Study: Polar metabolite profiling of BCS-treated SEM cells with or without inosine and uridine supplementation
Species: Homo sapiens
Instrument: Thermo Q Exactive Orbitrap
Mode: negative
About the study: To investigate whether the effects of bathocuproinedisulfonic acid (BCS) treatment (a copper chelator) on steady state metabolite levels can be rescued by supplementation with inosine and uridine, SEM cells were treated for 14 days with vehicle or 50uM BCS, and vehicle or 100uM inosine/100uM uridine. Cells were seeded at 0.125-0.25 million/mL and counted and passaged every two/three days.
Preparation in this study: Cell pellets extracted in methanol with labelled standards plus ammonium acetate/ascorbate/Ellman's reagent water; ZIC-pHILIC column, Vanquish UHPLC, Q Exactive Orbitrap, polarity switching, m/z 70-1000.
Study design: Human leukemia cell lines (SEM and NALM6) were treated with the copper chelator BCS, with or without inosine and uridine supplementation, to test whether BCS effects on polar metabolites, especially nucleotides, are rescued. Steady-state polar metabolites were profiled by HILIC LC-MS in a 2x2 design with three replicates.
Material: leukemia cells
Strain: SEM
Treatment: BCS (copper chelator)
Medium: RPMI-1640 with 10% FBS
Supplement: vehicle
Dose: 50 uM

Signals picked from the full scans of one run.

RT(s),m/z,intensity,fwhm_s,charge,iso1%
566,404.065,1.1e5,14,-,-
566,231.028,1.0e5,12,-,-
566,274.003,1.0e5,13,-,-
567,279.939,1.1e6,16,-,-
567,129.060,3.2e5,14,-,-
567,147.042,1.8e5,10,-,-
567,522.091,1.4e5,12,-,-
568,417.052,1.1e6,14,-,-
568,440.998,8.2e5,16,1,20
568,119.000,3.4e5,22,-,-
568,191.003,1.9e5,7,-,-
568,633.027,1.7e5,12,-,-
568,442.072,1.6e5,21,-,-
568,129.032,1.5e5,35,-,-
568,112.005,1.5e5,7,-,-
568,304.982,1.5e5,19,-,-
568,108.005,1.4e5,13,-,-
568,147.044,1.3e5,14,-,-
568,183.008,1.2e5,12,-,-
568,102.020,7.7e4,14,-,-
569,455.085,3.7e5,16,-,-
569,205.000,3.5e5,23,-,-
569,189.022,3.2e5,17,-,-
569,437.019,2.8e5,14,-,-
569,439.034,1.7e5,22,-,-
569,199.171,1.4e5,30,-,-
569,232.946,1.1e5,16,-,-
569,349.078,9.6e4,12,-,-
570,399.042,1.3e6,15,1,18
570,415.036,1.2e6,13,1,14
570,112.990,1.0e6,27,-,-
570,100.040,6.3e5,41,-,-
570,518.975,2.4e5,12,-,-
570,251.041,2.3e5,28,-,-
570,263.041,2.2e5,22,-,-
570,87.011,1.8e5,6,-,-
570,454.089,1.6e5,15,-,-
570,229.012,1.6e5,21,-,-
570,215.978,1.4e5,19,-,-
570,232.015,1.2e5,16,-,-
570,153.021,1.1e5,37,-,-
570,198.005,1.1e5,36,-,-
570,109.042,1.0e5,39,-,-
571,421.024,4.4e5,17,-,-
571,175.018,3.7e5,8,-,-
571,166.016,2.8e5,14,-,-
571,422.987,2.7e5,10,-,-
571,172.026,2.3e5,32,-,-
571,219.052,1.8e5,20,-,-
571,405.048,1.5e5,28,-,-
571,372.003,1.5e5,20,-,-
571,244.059,1.3e5,22,-,-
571,310.988,1.1e5,15,-,-
573,228.997,5.7e5,19,-,-
573,233.011,4.3e5,16,-,-
573,116.037,1.9e5,42,-,-
573,469.083,1.1e5,21,-,-
573,153.994,1.0e5,22,-,-
573,189.041,1.0e5,19,-,-
573,151.982,8.7e4,10,-,-
574,122.992,1.4e5,50,-,-
574,201.022,1.2e5,35,-,-
574,246.975,9.4e4,13,-,-
574,367.973,9.2e4,31,-,-
574,205.036,8.7e4,15,-,-
575,423.078,3.0e5,62,-,-
575,78.959,1.9e5,7,-,-
575,174.965,1.6e5,28,-,-
575,142.016,1.4e5,25,-,-
575,154.982,9.1e4,12,-,-
575,422.075,8.4e4,15,-,-
576,88.988,4.1e5,70,-,-
576,285.025,1.8e5,8,-,-
576,96.009,1.4e5,15,-,-
576,202.008,1.2e5,17,-,-
576,334.047,1.1e5,24,-,-
576,533.205,1.0e5,6,-,-
577,175.018,3.4e5,28,-,-
577,557.081,2.1e5,43,-,-
577,279.036,2.0e5,27,-,-
577,351.093,1.9e5,39,-,-
577,307.007,1.4e5,15,-,-
577,129.040,1.3e5,24,-,-
577,174.042,1.2e5,35,-,-
577,469.061,1.0e5,9,-,-
577,425.069,7.8e4,13,-,-
577,93.035,7.6e4,8,-,-
578,245.971,9.4e5,23,-,-
578,103.004,8.7e5,19,-,-
578,382.052,1.9e5,31,-,-
578,288.996,1.8e5,16,-,-
578,319.048,1.1e5,6,-,-
578,182.994,9.2e4,15,-,-
578,383.065,8.9e4,17,-,-
578,218.031,8.5e4,8,-,-
578,228.052,7.2e4,14,-,-
580,201.005,1.4e6,22,-,-
580,333.059,8.8e5,13,1,10
580,259.022,6.3e5,13,-,-
580,407.083,2.9e5,28,-,-
580,291.036,1.5e5,28,-,-
580,467.045,9.8e4,7,-,-
580,294.083,9.1e4,9,-,-
580,382.965,8.0e4,13,-,-
581,223.025,1.5e5,28,-,-
581,393.067,7.4e4,14,-,-
582,175.020,3.2e5,19,-,-
583,233.031,1.5e5,36,-,-
583,492.941,1.5e5,19,-,-
583,555.066,1.1e5,16,-,-
583,185.113,1.0e5,33,-,-
583,278.999,9.9e4,16,-,-
583,458.040,8.9e4,7,-,-
583,232.047,7.2e4,7,-,-
584,323.062,1.4e6,35,-,-
584,80.965,9.4e5,238,-,-
584,203.021,1.0e5,14,-,-
585,78.959,3.2e5,10,-,-
585,247.027,1.9e5,10,-,-
585,366.998,1.4e5,9,-,-
585,367.070,1.3e5,19,-,-
585,437.074,1.3e5,21,-,-
585,549.090,9.5e4,13,-,-
585,211.002,9.2e4,7,-,-
587,337.041,8.2e5,16,1,16
587,360.026,5.1e5,12,-,-
587,309.046,3.7e5,16,-,-
587,172.959,2.8e5,7,-,-
587,125.026,2.7e5,19,-,-
587,198.987,1.6e5,24,-,-
587,387.042,1.5e5,15,-,-
587,229.036,1.4e5,20,-,-
587,513.090,1.1e5,23,-,-
587,221.031,8.9e4,12,-,-
588,394.031,1.5e6,14,-,-
588,376.021,1.4e6,13,-,-
588,332.031,1.3e6,12,-,-
588,350.042,1.3e6,12,-,-
588,293.051,3.5e5,24,-,-
588,159.012,3.2e5,12,-,-
588,369.031,3.1e5,14,-,-
588,362.025,2.5e5,13,-,-
588,465.070,1.8e5,23,-,-
588,410.987,1.4e5,10,-,-
588,131.017,1.4e5,17,-,-
588,308.992,1.0e5,10,-,-
588,375.057,7.4e4,10,-,-
589,348.026,1.7e6,15,-,-
589,318.015,9.5e5,12,-,-
589,274.025,6.7e5,9,-,-
589,362.005,5.5e5,10,-,-
589,203.001,2.6e5,12,-,-
589,277.037,2.3e5,16,-,-
589,304.036,2.0e5,12,-,-
589,169.015,1.8e5,50,-,-
589,178.993,1.8e5,13,-,-
589,458.902,1.5e5,20,-,-
589,515.089,1.3e5,16,-,-
589,322.980,1.2e5,26,-,-
589,221.067,1.1e5,12,-,-
589,148.995,1.1e5,21,-,-
589,119.018,1.0e5,7,-,-
589,476.048,9.6e4,7,-,-
589,491.048,9.1e4,8,-,-
590,305.032,9.1e5,12,1,12
590,78.959,4.1e5,9,-,-
590,316.036,2.6e5,12,-,-
590,132.975,2.1e5,7,-,-
590,359.007,2.1e5,12,-,-
590,397.080,1.7e5,16,-,-
590,281.051,1.5e5,24,-,-
590,463.073,1.4e5,10,-,-
590,133.058,1.3e5,7,-,-
590,364.056,1.2e5,9,-,-
590,114.057,1.1e5,36,-,-
590,431.083,9.5e4,6,-,-
590,336.327,9.5e4,13,-,-
590,133.007,8.8e4,9,-,-
590,321.063,8.3e4,9,-,-
590,133.026,7.9e4,9,-,-
590,175.041,7.8e4,6,-,-
590,320.031,7.5e4,8,-,-
591,317.032,1.2e6,12,1,14
591,347.002,2.9e5,10,-,-
591,315.017,2.7e5,8,-,-
591,481.064,2.3e5,17,-,-
591,100.986,1.7e5,33,-,-
591,407.064,1.7e5,10,-,-
591,578.960,1.6e5,27,-,-
591,509.059,1.5e5,17,-,-
591,215.033,1.5e5,12,-,-
591,238.979,1.5e5,39,-,-
591,187.026,1.3e5,26,-,-
591,445.053,1.2e5,13,-,-
591,451.052,1.1e5,17,-,-
591,236.988,1.0e5,8,-,-
591,404.028,9.0e4,15,-,-
591,363.056,7.8e4,13,-,-
591,197.003,7.3e4,10,-,-
591,476.073,7.3e4,12,-,-
